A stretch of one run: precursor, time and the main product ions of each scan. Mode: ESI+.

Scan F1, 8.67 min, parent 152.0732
92.0455 <26.8%>
93.0542 <16.3%>
120.0450 <100.0%>
121.0528 <10.4%>
137.0504 <79.0%>
138.0552 <5.1%>
152.0731 <5.0%>

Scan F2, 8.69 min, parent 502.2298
130.0629 <4.7%>
156.0909 <4.6%>
269.1001 <5.1%>
270.1051 <27.3%>
271.1071 <6.6%>
284.1195 <100.0%>
285.1256 <91.3%>
286.1354 <16.3%>
293.1313 <4.8%>
502.2261 <8.2%>

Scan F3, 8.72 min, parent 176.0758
91.0508 <9.3%>
92.0512 <4.3%>
102.0446 <15.8%>
103.0531 <72.5%>
104.0538 <9.1%>
117.0561 <4.8%>
118.0665 <46.1%>
119.0694 <6.3%>
128.0569 <4.8%>
130.0663 <100.0%>
131.0690 <14.7%>

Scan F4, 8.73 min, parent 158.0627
77.0352 <31.1%>
91.0483 <29.6%>
103.0643 <42.2%>
103.9292 <5.9%>
128.0552 <17.8%>
130.0714 <100.0%>
131.0612 <38.5%>

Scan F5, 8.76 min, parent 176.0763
91.0518 <5.2%>
102.0441 <15.3%>
103.0545 <58.6%>
104.0557 <5.6%>
117.0622 <7.1%>
118.0653 <39.1%>
119.0694 <6.6%>
130.0670 <100.0%>
131.0693 <12.6%>

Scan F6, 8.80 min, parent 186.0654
62.0020 <10.8%>
94.0704 <9.9%>
95.0648 <6.7%>
97.0108 <17.1%>
98.0050 <12.3%>
98.9849 <6.3%>
107.0772 <8.4%>
110.0341 <6.7%>
111.0883 <37.6%>
112.0402 <8.9%>
112.1102 <10.6%>
113.0316 <27.2%>
114.0914 <12.0%>
114.9795 <4.1%>
115.0544 <4.8%>
117.0577 <4.3%>
126.0417 <100.0%>
127.0340 <9.6%>
128.0265 <9.4%>

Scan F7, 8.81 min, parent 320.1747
117.0604 <4.9%>
119.0375 <18.8%>
136.0646 <100.0%>
137.0616 <8.4%>
148.0648 <15.9%>
204.1289 <5.0%>
318.1261 <87.4%>
320.1701 <28.8%>

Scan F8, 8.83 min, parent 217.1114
91.0519 <6.2%>
100.0392 <8.8%>
103.0540 <46.3%>
117.0584 <7.6%>
118.0658 <68.5%>
119.0688 <6.2%>
130.0673 <100.0%>
131.0702 <12.2%>
157.0809 <9.3%>
158.0679 <5.2%>

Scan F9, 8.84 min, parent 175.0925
89.0337 <5.7%>
91.0506 <8.2%>
102.0473 <27.1%>
103.0552 <79.9%>
104.0544 <14.6%>
115.0457 <6.7%>
117.0562 <15.0%>
118.0654 <32.2%>
119.0767 <4.1%>
130.0670 <100.0%>
131.0741 <6.8%>
158.0617 <5.1%>

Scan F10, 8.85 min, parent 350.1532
103.0524 <16.4%>
106.0683 <6.1%>
115.0500 <4.8%>
122.0786 <7.9%>
130.0654 <100.0%>
131.0699 <14.3%>
132.0778 <4.4%>
136.0653 <4.2%>
271.0169 <9.4%>
273.1306 <5.5%>
274.1137 <11.2%>
276.0919 <5.0%>
289.0338 <12.1%>
289.1463 <5.7%>
290.0977 <6.5%>
291.1332 <6.8%>
293.1447 <5.5%>
306.1032 <4.7%>
330.1560 <8.6%>
331.1658 <12.8%>
333.1324 <11.7%>
348.1718 <16.3%>

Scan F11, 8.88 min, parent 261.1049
91.0537 <23.0%>
97.0156 <18.3%>
99.0576 <16.9%>
101.0348 <14.8%>
103.0570 <66.5%>
104.0460 <17.6%>
107.0529 <25.9%>
108.0720 <14.4%>
111.0992 <18.0%>
115.0494 <15.1%>
117.0556 <31.3%>
118.0889 <17.3%>
119.0792 <19.8%>
123.0590 <15.8%>
128.0604 <100.0%>
129.0713 <56.1%>
130.0641 <83.1%>
131.0710 <36.7%>
132.0824 <31.7%>
137.0937 <14.4%>
143.0791 <16.2%>
156.0829 <29.5%>

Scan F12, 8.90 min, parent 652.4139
261.1080 <32.1%>
273.1255 <25.1%>
296.0992 <39.3%>
308.0907 <24.8%>
319.1179 <25.5%>
327.1476 <36.8%>
344.1243 <37.1%>
417.0572 <26.1%>
422.1260 <39.6%>
424.1466 <32.4%>
434.1809 <48.7%>
435.1428 <70.1%>
436.1467 <42.8%>
437.1766 <34.6%>
438.1589 <40.9%>
439.1661 <100.0%>
449.1711 <26.1%>
635.3987 <92.8%>
636.4271 <29.9%>
649.2788 <27.4%>
650.2708 <34.6%>
652.4106 <89.3%>

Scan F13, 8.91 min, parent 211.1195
91.0536 <4.3%>
98.0567 <19.3%>
102.0475 <10.5%>
103.0519 <4.6%>
113.0354 <4.9%>
114.0555 <8.0%>
115.0544 <89.0%>
116.0623 <10.8%>
117.0698 <5.3%>
127.0633 <5.6%>
128.0607 <30.0%>
129.0593 <25.3%>
130.0662 <15.0%>
140.0548 <20.9%>
141.0579 <7.1%>
150.0951 <4.5%>
154.0707 <100.0%>
155.0760 <53.5%>
168.1043 <4.8%>
181.0814 <32.6%>
182.0895 <33.6%>
183.0889 <5.3%>

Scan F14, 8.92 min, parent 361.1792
130.0598 <9.1%>
258.1079 <6.0%>
267.0981 <6.3%>
268.1067 <10.3%>
269.1129 <10.5%>
270.1117 <8.3%>
274.0976 <8.0%>
281.1038 <10.9%>
282.1136 <14.5%>
283.1226 <64.3%>
284.1292 <24.8%>
285.1278 <15.2%>
300.1467 <6.5%>
301.1638 <5.9%>
302.1299 <16.3%>
303.1466 <9.5%>
342.1644 <100.0%>
343.1628 <42.3%>
344.1695 <16.0%>
345.1693 <8.7%>
359.1544 <25.9%>
361.1776 <46.5%>

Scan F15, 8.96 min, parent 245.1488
91.0516 <5.2%>
98.0570 <30.8%>
103.0543 <47.9%>
104.0571 <4.6%>
120.0825 <100.0%>
121.0844 <12.2%>
153.0701 <4.9%>
154.0783 <13.5%>

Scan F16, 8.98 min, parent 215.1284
91.0494 <11.3%>
100.0318 <11.9%>
103.0532 <100.0%>
104.0469 <8.1%>
105.0721 <10.0%>
106.0797 <8.4%>
109.0758 <4.3%>
111.0211 <4.7%>
113.0377 <8.3%>
115.0542 <23.6%>
117.0647 <6.7%>
118.0670 <55.0%>
125.1016 <4.1%>
127.0571 <7.4%>
128.0615 <13.4%>
130.0700 <100.0%>
132.0854 <7.2%>
137.1013 <4.0%>
140.0522 <10.0%>
157.0797 <4.0%>
173.0784 <4.1%>
184.1024 <4.2%>

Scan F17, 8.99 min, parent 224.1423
89.0333 <7.2%>
91.0527 <37.1%>
92.0580 <8.9%>
102.0485 <13.3%>
103.0541 <84.2%>
104.0641 <26.3%>
105.0670 <39.1%>
107.0490 <100.0%>
108.0468 <13.8%>
109.0566 <5.7%>
115.0485 <9.1%>
118.0453 <16.5%>
119.0520 <40.7%>
120.0544 <13.1%>
121.0639 <31.3%>
131.0557 <6.8%>
133.0782 <6.8%>
134.0743 <24.3%>
135.0484 <24.1%>
136.0440 <5.7%>
150.0725 <10.6%>
165.0910 <21.1%>

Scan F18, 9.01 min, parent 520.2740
273.1091 <1.9%>
275.1271 <2.0%>
277.1110 <2.9%>
278.1114 <2.4%>
290.1191 <2.1%>
302.1213 <2.6%>
304.1198 <2.0%>
306.1118 <1.6%>
330.1487 <2.7%>
334.1393 <3.1%>
346.1509 <2.1%>
348.1608 <17.0%>
349.1635 <3.8%>
350.1633 <1.7%>
362.1749 <7.4%>
363.1793 <2.3%>
460.2218 <3.5%>
476.1912 <1.7%>
488.2412 <3.8%>
489.2577 <1.9%>
504.2435 <3.0%>
520.2746 <100.0%>

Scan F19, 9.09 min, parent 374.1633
128.0522 <21.5%>
130.0658 <14.8%>
257.1038 <100.0%>
273.1024 <12.3%>
282.0850 <23.6%>
286.1183 <11.4%>
287.1104 <22.4%>
288.0914 <14.0%>
289.1515 <15.0%>
300.1022 <18.4%>
301.0956 <23.0%>
314.1330 <26.6%>
315.1136 <39.2%>
316.1200 <12.4%>
317.1172 <20.8%>
332.1424 <39.3%>
333.1506 <12.7%>
348.1422 <10.5%>
356.1458 <26.4%>
357.1511 <18.3%>
358.1523 <25.3%>
360.1252 <95.4%>

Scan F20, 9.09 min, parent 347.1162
91.0500 <10.3%>
97.0576 <8.4%>
105.0725 <15.0%>
109.0702 <8.4%>
158.0822 <8.4%>
269.1122 <10.3%>
270.1298 <15.4%>
274.1155 <8.9%>
285.1093 <16.6%>
286.1000 <15.6%>
287.1201 <100.0%>
288.1285 <26.5%>
289.1161 <11.8%>
303.1328 <7.7%>
317.0584 <12.1%>
318.1815 <8.8%>
320.1095 <9.4%>
327.1118 <10.0%>
328.1482 <46.7%>
329.1296 <16.3%>
331.1627 <16.0%>
345.1522 <16.3%>

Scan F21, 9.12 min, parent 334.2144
103.0481 <21.2%>
120.0791 <100.0%>
130.0706 <7.4%>
144.0824 <16.9%>
145.1408 <14.8%>
260.1057 <9.9%>
272.1042 <7.3%>
276.0948 <9.9%>
277.1000 <30.3%>
287.1244 <7.5%>
288.1045 <11.3%>
292.1978 <29.8%>
297.1621 <8.5%>
298.1413 <9.2%>
300.1712 <7.1%>
302.0964 <7.5%>
314.1211 <16.9%>
315.1432 <10.1%>
316.1957 <18.0%>
317.1674 <20.3%>
318.1384 <21.4%>
332.1381 <18.7%>

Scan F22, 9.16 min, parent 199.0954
60.0312 <15.7%>
89.0359 <28.7%>
98.0524 <25.0%>
102.0411 <100.0%>
103.0592 <97.2%>
110.0577 <28.7%>
112.0519 <14.8%>
114.9694 <17.6%>
115.0451 <62.9%>
117.0740 <26.9%>
118.0568 <18.5%>
123.0934 <40.7%>
125.1362 <17.6%>
128.0755 <20.4%>
129.0713 <33.3%>
129.1577 <40.7%>
130.0694 <48.1%>
140.0556 <29.6%>
142.0745 <4.6%>
154.0751 <37.0%>
183.0870 <25.9%>

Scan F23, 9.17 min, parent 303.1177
114.0465 <2.0%>
117.0608 <1.7%>
118.0645 <2.7%>
130.0679 <6.6%>
132.0481 <4.3%>
157.0824 <2.8%>
256.1385 <1.9%>
258.0832 <2.0%>
259.0862 <11.9%>
260.0967 <4.8%>
261.1224 <1.7%>
270.0798 <1.6%>
271.0837 <2.7%>
275.1215 <3.2%>
283.0869 <1.7%>
284.1451 <16.3%>
285.1142 <6.6%>
286.1232 <3.8%>
287.0894 <21.9%>
288.0923 <10.3%>
301.1259 <2.0%>
303.1157 <100.0%>

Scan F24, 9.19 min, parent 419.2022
130.0668 <44.5%>
261.1115 <9.8%>
273.0888 <10.2%>
291.1120 <28.6%>
292.1114 <9.7%>
315.1330 <9.3%>
319.1169 <19.8%>
333.1283 <93.1%>
334.1277 <100.0%>
341.1708 <10.4%>
342.1690 <23.5%>
348.1216 <9.4%>
360.1347 <12.2%>
361.1483 <13.8%>
362.1476 <15.9%>
363.1093 <10.1%>
383.1618 <10.4%>
385.1744 <10.0%>
400.1504 <12.7%>
401.1706 <16.9%>
402.1426 <17.1%>
417.1754 <41.8%>

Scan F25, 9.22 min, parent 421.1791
117.0567 <0.5%>
130.0678 <7.1%>
131.0669 <1.4%>
270.1034 <0.9%>
275.1078 <0.7%>
286.1012 <3.8%>
289.1133 <0.9%>
290.0879 <0.6%>
291.1124 <6.9%>
292.1090 <1.0%>
317.1343 <1.9%>
319.0956 <1.0%>
333.1268 <13.6%>
334.1332 <13.1%>
335.1336 <2.5%>
402.1791 <0.7%>
419.1712 <2.2%>
421.1792 <100.0%>

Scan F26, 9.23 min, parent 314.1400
103.0626 <5.8%>
117.0600 <8.3%>
118.0649 <7.2%>
129.0687 <10.4%>
130.0654 <11.4%>
143.0772 <13.6%>
144.0839 <13.5%>
154.0728 <12.2%>
155.0821 <13.2%>
156.0849 <100.0%>
157.0861 <10.8%>
209.0885 <6.7%>
227.0957 <15.0%>
228.1162 <5.1%>
265.0827 <16.7%>
271.1237 <5.3%>
283.1503 <46.2%>
284.1488 <10.6%>
296.1403 <5.6%>
297.1186 <22.4%>
298.1305 <7.3%>
312.1310 <6.2%>

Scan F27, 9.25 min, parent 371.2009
91.0492 <5.3%>
123.0591 <1.6%>
129.0625 <2.3%>
143.1012 <1.6%>
263.0861 <2.6%>
267.0898 <2.0%>
280.1312 <2.1%>
282.1241 <3.7%>
284.1191 <3.2%>
285.1139 <1.8%>
294.1137 <3.0%>
299.1064 <1.7%>
300.1258 <2.1%>
324.0482 <1.7%>
339.1425 <1.7%>
351.1375 <3.1%>
352.1800 <1.7%>
353.1563 <2.6%>
354.1337 <3.1%>
356.1512 <1.6%>
369.1780 <5.3%>
371.1992 <100.0%>

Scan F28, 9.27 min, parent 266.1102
91.0549 <27.1%>
95.0504 <29.8%>
103.0638 <43.7%>
104.0523 <29.8%>
107.0463 <27.1%>
108.0847 <39.1%>
112.1141 <33.1%>
115.0541 <88.1%>
117.0937 <51.6%>
118.0611 <27.8%>
119.0421 <60.2%>
122.0987 <30.4%>
123.0852 <43.7%>
127.0899 <35.7%>
128.0548 <33.1%>
130.0620 <72.8%>
134.1026 <27.1%>
144.0832 <100.0%>
147.0702 <27.8%>
149.0319 <27.1%>
249.1300 <26.5%>
250.0664 <31.1%>

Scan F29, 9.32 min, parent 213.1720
86.1041 <23.7%>
91.0577 <17.4%>
92.0577 <8.9%>
95.0628 <13.5%>
96.0274 <15.4%>
98.0593 <72.9%>
100.0740 <92.7%>
107.0853 <10.2%>
108.0533 <19.3%>
109.0673 <10.9%>
113.0301 <31.5%>
114.0932 <74.8%>
115.0671 <18.2%>
116.0610 <21.4%>
121.0868 <8.3%>
125.1296 <10.2%>
129.0864 <11.7%>
130.0686 <12.2%>
140.1495 <100.0%>
141.1521 <21.4%>
151.1301 <12.8%>
185.1672 <10.7%>

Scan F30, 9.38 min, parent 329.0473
105.0685 <8.4%>
111.0565 <65.2%>
126.0760 <11.7%>
127.0872 <11.1%>
130.0701 <15.9%>
132.0819 <7.3%>
254.1006 <11.4%>
256.0998 <11.6%>
269.1099 <41.5%>
270.1156 <17.3%>
271.1248 <100.0%>
272.1204 <20.7%>
284.1440 <38.0%>
285.1490 <8.7%>
289.1295 <10.4%>
301.0546 <31.7%>
302.0620 <7.4%>
303.0518 <25.0%>
311.1335 <11.4%>
313.1246 <9.0%>
327.1437 <10.4%>
329.0518 <54.6%>

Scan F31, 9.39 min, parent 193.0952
91.0532 <100.0%>
92.0573 <15.8%>
93.0519 <8.7%>
95.0570 <8.5%>
95.9792 <4.5%>
103.0535 <72.1%>
104.0631 <8.3%>
105.0682 <22.1%>
106.0655 <19.0%>
107.0638 <15.0%>
108.1066 <4.9%>
115.0903 <9.1%>
117.0559 <6.7%>
119.0991 <5.9%>
120.0664 <6.7%>
121.0654 <21.7%>
122.0689 <7.7%>
126.0838 <9.9%>
128.0751 <9.5%>
131.0596 <11.5%>
132.0792 <5.1%>
150.1037 <7.3%>

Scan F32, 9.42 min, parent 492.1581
123.0867 <5.4%>
130.0670 <36.7%>
260.1017 <5.7%>
269.0908 <5.6%>
270.1133 <7.5%>
276.1240 <6.5%>
277.0890 <5.4%>
278.0983 <10.8%>
279.1042 <8.8%>
281.0954 <10.8%>
282.1165 <8.7%>
284.1404 <100.0%>
285.1472 <13.9%>
287.1329 <5.6%>
304.0862 <6.2%>
416.1461 <11.8%>
444.1289 <5.8%>
473.2125 <7.5%>
474.1642 <24.6%>
475.1762 <11.8%>
490.2177 <16.8%>
492.1596 <91.7%>

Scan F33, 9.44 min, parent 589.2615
284.1375 <5.0%>
306.1225 <100.0%>
307.1214 <36.0%>
308.1304 <11.1%>

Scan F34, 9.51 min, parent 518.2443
144.0844 <6.0%>
145.0897 <1.6%>
284.1396 <36.4%>
285.1361 <9.1%>
303.1246 <1.7%>
340.1337 <2.4%>
375.1718 <17.9%>
376.1743 <4.0%>
459.2062 <3.6%>
501.2287 <1.6%>
516.2302 <3.4%>
518.2440 <100.0%>

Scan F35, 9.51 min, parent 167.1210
92.0107 <7.8%>
94.9951 <15.3%>
95.0567 <100.0%>
96.0061 <9.4%>
96.0669 <17.0%>
97.0086 <20.5%>
97.0750 <99.2%>
98.0070 <9.6%>
107.0670 <8.2%>
111.0986 <11.5%>
113.0337 <9.6%>
115.0563 <8.8%>
117.0579 <7.1%>
119.0854 <8.4%>
124.0721 <7.8%>
125.0699 <85.1%>
125.8550 <8.6%>
126.0648 <12.8%>
127.0014 <6.5%>
133.0565 <4.4%>
151.1180 <10.1%>

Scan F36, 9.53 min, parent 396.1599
114.0535 <34.2%>
116.0518 <23.0%>
130.0629 <29.5%>
146.0622 <19.3%>
266.0923 <22.5%>
269.0984 <14.0%>
277.1157 <24.0%>
289.1158 <12.2%>
301.0959 <25.6%>
307.1322 <16.4%>
308.1266 <14.5%>
309.1242 <18.2%>
319.1091 <100.0%>
320.1289 <40.1%>
335.1274 <12.8%>
336.1791 <12.5%>
337.1459 <25.0%>
345.1190 <14.1%>
377.1557 <20.2%>
378.1435 <13.2%>
379.1615 <16.3%>
394.1691 <41.3%>

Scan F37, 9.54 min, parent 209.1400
91.0513 <35.5%>
92.0476 <23.2%>
94.0620 <19.8%>
95.0532 <23.8%>
98.0625 <34.1%>
102.0459 <26.9%>
103.0500 <47.3%>
104.0531 <17.5%>
107.0650 <39.0%>
108.0697 <16.0%>
109.0699 <30.4%>
110.0633 <22.1%>
114.0817 <49.0%>
115.0642 <36.4%>
120.0856 <28.7%>
121.0791 <100.0%>
122.0811 <18.1%>
130.0720 <73.9%>
133.0765 <35.5%>
140.0941 <15.8%>
148.0865 <18.9%>
150.0919 <14.9%>

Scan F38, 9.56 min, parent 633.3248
257.1109 <2.4%>
258.1174 <3.4%>
259.1196 <2.8%>
273.1364 <2.4%>
283.1132 <2.5%>
284.1282 <2.5%>
298.1396 <3.6%>
299.1277 <3.4%>
300.1328 <2.4%>
301.1353 <2.8%>
311.1101 <7.0%>
312.1242 <2.4%>
313.1335 <4.8%>
314.1449 <3.9%>
315.1491 <6.4%>
316.1486 <3.4%>
327.1469 <3.0%>
456.2088 <6.6%>
457.2071 <3.2%>
574.2838 <11.6%>
575.2868 <2.8%>
633.3214 <100.0%>

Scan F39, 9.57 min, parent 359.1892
111.0452 <2.3%>
256.1068 <4.8%>
257.1046 <9.8%>
258.1049 <4.8%>
270.1153 <2.4%>
271.1162 <7.3%>
272.1180 <53.6%>
273.1271 <18.6%>
274.1257 <3.4%>
281.1209 <2.5%>
282.1171 <3.2%>
283.1221 <9.3%>
284.1266 <3.9%>
298.1356 <2.2%>
299.1368 <2.9%>
300.1427 <3.6%>
315.1758 <2.6%>
323.1467 <9.2%>
324.1450 <2.6%>
342.1582 <3.3%>
357.1740 <3.6%>
359.1869 <100.0%>

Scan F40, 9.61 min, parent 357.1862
107.0502 <12.0%>
115.0510 <6.0%>
117.0609 <7.5%>
120.0588 <9.7%>
130.0699 <10.4%>
258.0895 <5.8%>
272.1206 <44.9%>
273.1239 <16.3%>
293.0869 <17.0%>
295.1346 <6.8%>
297.1094 <7.5%>
298.1448 <100.0%>
299.1408 <17.7%>
315.1697 <64.1%>
316.1674 <14.6%>
323.1432 <14.7%>
338.1514 <7.9%>
339.1400 <7.9%>
340.1195 <7.7%>
341.1177 <21.0%>
342.1512 <11.6%>
355.1738 <14.9%>

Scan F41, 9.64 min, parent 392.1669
258.0984 <20.2%>
264.0833 <22.7%>
276.1122 <47.2%>
293.1141 <32.5%>
297.1131 <18.1%>
301.1432 <21.4%>
303.0909 <18.3%>
315.0812 <28.4%>
319.1637 <17.3%>
329.1135 <19.8%>
330.1256 <18.8%>
333.1459 <25.0%>
335.1446 <18.3%>
347.1240 <17.8%>
349.0918 <22.2%>
354.1226 <20.7%>
373.1829 <32.1%>
374.1770 <23.6%>
375.1916 <20.7%>
377.1534 <21.2%>
390.1615 <47.2%>
392.1616 <100.0%>

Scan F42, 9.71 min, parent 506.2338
271.1115 <7.1%>
278.1058 <4.2%>
283.1385 <7.0%>
287.1105 <4.8%>
302.1145 <4.2%>
315.1085 <3.9%>
317.1256 <7.2%>
329.1339 <18.1%>
330.1394 <7.6%>
358.1635 <8.9%>
376.1669 <5.5%>
400.1643 <5.8%>
401.1776 <9.8%>
402.1871 <22.3%>
403.1794 <5.0%>
418.1817 <15.0%>
419.1855 <13.5%>
420.1895 <10.4%>
488.2289 <6.4%>
489.2126 <4.3%>
504.2530 <5.9%>
506.2324 <100.0%>

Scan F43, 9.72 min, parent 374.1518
128.0517 <18.1%>
129.0509 <8.8%>
130.0624 <9.2%>
271.0796 <3.3%>
275.1299 <4.1%>
282.1461 <3.5%>
284.1198 <5.5%>
296.1300 <5.6%>
297.0934 <3.9%>
298.1350 <6.1%>
299.1234 <3.4%>
300.0961 <7.5%>
314.1331 <4.2%>
315.1131 <22.4%>
326.1179 <3.7%>
332.1334 <4.2%>
354.1522 <4.9%>
355.1259 <4.3%>
356.1436 <6.7%>
358.1379 <3.4%>
372.1746 <22.7%>
374.1556 <100.0%>

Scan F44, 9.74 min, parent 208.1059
91.0475 <7.2%>
92.0481 <10.4%>
94.0623 <12.0%>
102.0449 <6.9%>
103.0541 <18.4%>
104.0516 <9.7%>
105.0639 <6.5%>
106.0638 <17.1%>
109.0524 <6.5%>
114.0485 <7.9%>
115.0532 <13.1%>
117.0586 <24.3%>
118.0665 <24.8%>
120.0462 <100.0%>
121.0508 <7.4%>
129.0631 <7.0%>
130.0685 <86.0%>
131.0720 <33.2%>
137.0490 <16.9%>
144.0835 <34.4%>
145.0892 <6.9%>
146.0962 <29.1%>

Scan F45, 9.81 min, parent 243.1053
91.0512 <7.8%>
102.0436 <7.5%>
103.0544 <100.0%>
104.0524 <26.1%>
116.0515 <33.6%>
117.0555 <8.7%>
118.0660 <31.2%>
128.0509 <7.8%>
129.0501 <5.5%>
130.0643 <18.9%>
145.0792 <13.2%>
170.0789 <4.4%>
172.0945 <6.7%>

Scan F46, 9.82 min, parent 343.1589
270.1054 <6.3%>
271.1115 <4.7%>
272.1164 <7.0%>
282.1015 <7.1%>
283.1125 <10.9%>
284.1203 <100.0%>
285.1220 <24.6%>
343.1582 <72.5%>

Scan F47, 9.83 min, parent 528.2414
130.0671 <88.3%>
131.0706 <7.1%>
172.0916 <12.5%>
243.0877 <12.3%>
244.0940 <4.2%>
286.1559 <100.0%>
287.1606 <14.9%>

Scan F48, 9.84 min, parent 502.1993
103.0607 <5.5%>
104.0542 <5.2%>
118.0567 <5.7%>
143.0765 <7.9%>
145.0773 <13.9%>
146.0636 <6.0%>
172.0919 <30.6%>
198.0708 <11.4%>
216.0790 <15.5%>
243.0893 <100.0%>
244.0961 <7.4%>
274.1299 <7.9%>
277.1007 <7.1%>
286.1537 <10.1%>
297.1329 <6.0%>
303.1154 <5.7%>
380.1328 <6.0%>
386.1341 <5.3%>
403.7432 <5.3%>
484.1650 <6.7%>
486.2307 <6.7%>
500.2321 <10.7%>

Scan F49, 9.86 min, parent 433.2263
130.0648 <18.3%>
144.0844 <100.0%>
260.1133 <9.3%>
272.1263 <20.2%>
273.1236 <19.3%>
278.0809 <9.7%>
286.1516 <15.4%>
299.1185 <14.3%>
309.1377 <10.5%>
315.0994 <10.4%>
328.1004 <10.5%>
346.1622 <13.7%>
358.1568 <40.1%>
372.1781 <10.2%>
375.1660 <16.0%>
376.1715 <12.8%>
396.1676 <9.8%>
414.1542 <11.5%>
415.2044 <18.2%>
416.1704 <17.0%>
417.1968 <16.1%>
431.2017 <24.4%>

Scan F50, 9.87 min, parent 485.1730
103.0534 <39.2%>
104.0528 <8.8%>
118.0736 <19.4%>
130.0615 <36.1%>
144.0852 <9.8%>
145.0810 <32.9%>
146.0766 <9.9%>
170.0715 <10.5%>
172.0921 <97.5%>
198.0694 <24.6%>
199.0688 <9.9%>
216.0838 <15.8%>
243.0905 <100.0%>
244.0834 <19.8%>
278.1164 <24.2%>
280.1006 <15.7%>
282.1192 <9.6%>
347.1672 <14.3%>
426.1684 <18.0%>
427.1675 <12.2%>
470.2108 <9.9%>
483.2037 <21.5%>

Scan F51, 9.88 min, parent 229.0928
91.0509 <34.6%>
102.0482 <23.6%>
103.0547 <37.6%>
105.0515 <24.6%>
114.0469 <16.6%>
115.0496 <60.2%>
116.0560 <30.8%>
117.0596 <57.6%>
118.0569 <26.4%>
128.0533 <42.8%>
129.0579 <100.0%>
130.0703 <20.8%>
133.0475 <19.6%>
142.0624 <11.0%>
143.0772 <33.0%>
144.0868 <68.4%>
153.0649 <19.4%>
154.0732 <38.6%>
155.0733 <45.2%>
169.0849 <13.6%>
181.0797 <24.6%>
181.1380 <18.4%>

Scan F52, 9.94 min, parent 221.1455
91.0511 <10.6%>
93.0551 <6.0%>
94.0629 <8.5%>
102.0474 <5.1%>
103.0560 <69.4%>
104.0578 <11.7%>
105.0705 <49.3%>
106.0651 <39.0%>
115.0573 <4.8%>
117.0599 <13.1%>
118.0666 <25.8%>
119.0729 <4.1%>
120.0729 <10.4%>
121.0623 <5.2%>
128.0715 <16.3%>
130.0660 <100.0%>
131.0698 <8.5%>
148.0795 <32.1%>

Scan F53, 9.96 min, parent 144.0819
90.0391 <14.2%>
91.0519 <61.9%>
113.0320 <34.0%>
116.0452 <4.2%>
117.0577 <38.3%>
118.0652 <100.0%>
126.0389 <7.5%>

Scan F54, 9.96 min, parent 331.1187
105.0763 <5.6%>
110.0705 <6.0%>
115.0559 <10.0%>
117.0562 <10.8%>
121.0642 <5.5%>
130.0691 <100.0%>
131.0689 <9.1%>
144.0839 <9.1%>
145.1014 <5.7%>
158.0728 <22.3%>
159.0728 <5.6%>
172.0790 <6.0%>
253.1335 <5.8%>
270.1051 <13.3%>
271.1165 <16.6%>
272.1341 <16.1%>
273.1288 <6.0%>
311.1298 <7.2%>
313.1311 <9.4%>
314.2052 <6.1%>
315.1580 <7.5%>
329.1788 <11.7%>

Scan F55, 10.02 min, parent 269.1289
92.0098 <29.9%>
99.0492 <33.6%>
103.0605 <30.6%>
104.0496 <22.4%>
105.0706 <35.8%>
112.0782 <25.4%>
117.0606 <34.3%>
121.0672 <20.1%>
123.0444 <37.3%>
128.0598 <32.8%>
129.0765 <34.3%>
140.0451 <26.9%>
144.0818 <21.6%>
208.0703 <29.1%>
249.1030 <34.3%>
251.1228 <24.6%>
252.1198 <32.8%>
253.1038 <41.8%>
256.0960 <20.1%>
257.0984 <32.8%>
267.1140 <43.3%>
267.1559 <100.0%>

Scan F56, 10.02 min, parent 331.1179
103.0574 <9.0%>
115.0572 <8.3%>
116.0424 <6.3%>
117.0548 <7.4%>
118.0635 <5.0%>
130.0656 <100.0%>
131.0786 <8.6%>
146.0799 <4.4%>
158.0611 <15.5%>
186.0944 <5.0%>
253.0932 <5.2%>
268.1252 <5.4%>
269.1322 <6.2%>
272.1278 <19.9%>
286.2151 <5.9%>
287.1632 <5.0%>
298.0754 <6.8%>
311.1559 <5.8%>
312.1094 <9.9%>
314.1463 <5.7%>
315.1777 <6.3%>
329.1661 <11.9%>

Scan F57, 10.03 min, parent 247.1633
91.0503 <6.7%>
103.0493 <8.6%>
104.0500 <38.0%>
105.0673 <12.3%>
115.0559 <100.0%>
116.0526 <27.2%>
117.0595 <91.5%>
118.0646 <35.4%>
120.0778 <7.5%>
128.0546 <7.5%>
129.0599 <4.5%>
130.0670 <42.4%>
131.0643 <24.2%>
132.0555 <88.6%>
133.0669 <8.6%>
140.0553 <5.7%>
142.0712 <17.1%>
144.0839 <4.0%>
159.0955 <36.1%>
160.0812 <65.8%>
161.0921 <4.8%>
177.1071 <15.3%>

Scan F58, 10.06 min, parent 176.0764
71.0882 <5.0%>
93.0597 <16.5%>
95.0425 <14.2%>
102.0490 <19.3%>
103.0515 <100.0%>
104.0453 <15.1%>
106.0632 <20.6%>
106.9636 <4.6%>
117.0568 <30.3%>
118.0770 <15.1%>
119.0748 <15.1%>
120.0875 <25.2%>
121.1039 <21.1%>
128.0656 <12.8%>
130.0742 <14.7%>
131.0619 <37.2%>
132.0833 <42.7%>
133.0676 <18.3%>
134.0566 <22.0%>
147.0666 <15.1%>
148.0799 <14.7%>
150.0924 <20.2%>

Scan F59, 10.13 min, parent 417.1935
105.0776 <11.6%>
115.0553 <18.0%>
116.0558 <6.3%>
130.0698 <6.4%>
142.0690 <6.9%>
144.0810 <8.7%>
154.0677 <4.3%>
170.0672 <22.6%>
269.1009 <5.8%>
283.1257 <11.8%>
284.1353 <11.7%>
299.1190 <4.9%>
340.1540 <6.1%>
360.1776 <24.0%>
388.1682 <100.0%>
389.1562 <21.3%>
390.1844 <8.6%>
399.1895 <16.7%>
400.1725 <16.3%>
401.1915 <15.1%>
402.1452 <7.8%>
415.3539 <4.9%>

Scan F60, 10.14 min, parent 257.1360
91.0470 <22.6%>
96.0417 <100.0%>
97.0694 <7.1%>
103.0510 <14.6%>
105.0730 <8.7%>
115.0585 <43.8%>
116.0602 <26.8%>
118.0813 <11.3%>
125.0493 <7.4%>
126.0371 <8.4%>
127.0551 <7.4%>
128.0582 <20.3%>
129.0682 <17.5%>
130.0715 <46.8%>
131.0699 <30.0%>
138.0605 <13.8%>
145.0764 <11.6%>
154.0699 <24.1%>
155.0854 <7.3%>
156.0869 <25.2%>
188.0954 <7.4%>
215.1402 <8.2%>

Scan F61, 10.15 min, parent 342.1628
105.0716 <8.0%>
255.0937 <8.6%>
256.0974 <16.0%>
266.0918 <5.0%>
267.1060 <4.6%>
268.1023 <11.8%>
269.1070 <10.5%>
280.1009 <4.7%>
281.1104 <17.5%>
282.1128 <23.4%>
283.1243 <100.0%>
284.1247 <29.6%>
294.1142 <9.9%>
342.1651 <54.4%>

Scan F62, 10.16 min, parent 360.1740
115.0548 <8.3%>
117.0694 <7.1%>
130.0667 <20.4%>
143.0763 <4.0%>
144.0843 <68.8%>
145.0866 <6.7%>
158.0663 <12.0%>
159.0724 <4.7%>
256.1017 <7.2%>
268.1001 <8.2%>
269.1063 <4.7%>
281.1073 <10.8%>
282.1158 <15.5%>
283.1241 <55.0%>
284.1262 <13.0%>
342.1633 <100.0%>
343.1659 <32.2%>

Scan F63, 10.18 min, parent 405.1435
105.0662 <36.4%>
130.0630 <15.5%>
259.0901 <15.3%>
274.0422 <15.9%>
287.1111 <15.5%>
296.1199 <16.2%>
297.1720 <19.7%>
300.1233 <13.9%>
303.1295 <17.8%>
305.1015 <13.1%>
315.0740 <100.0%>
317.1161 <13.7%>
320.1382 <11.0%>
326.1300 <11.8%>
329.1312 <28.6%>
330.1361 <18.0%>
363.1801 <12.6%>
371.1867 <17.0%>
387.1906 <14.9%>
388.1684 <44.9%>
389.1712 <28.8%>
403.1807 <11.4%>

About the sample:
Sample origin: Micromonospora craterilacus
Acquired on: micrOTOF-Q II
Preparation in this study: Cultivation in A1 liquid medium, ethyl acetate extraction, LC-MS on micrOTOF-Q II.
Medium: A1 liquid medium
Material: culture extract
Extract: ethyl acetate
Project: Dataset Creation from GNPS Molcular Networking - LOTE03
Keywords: Marine, Bacteria
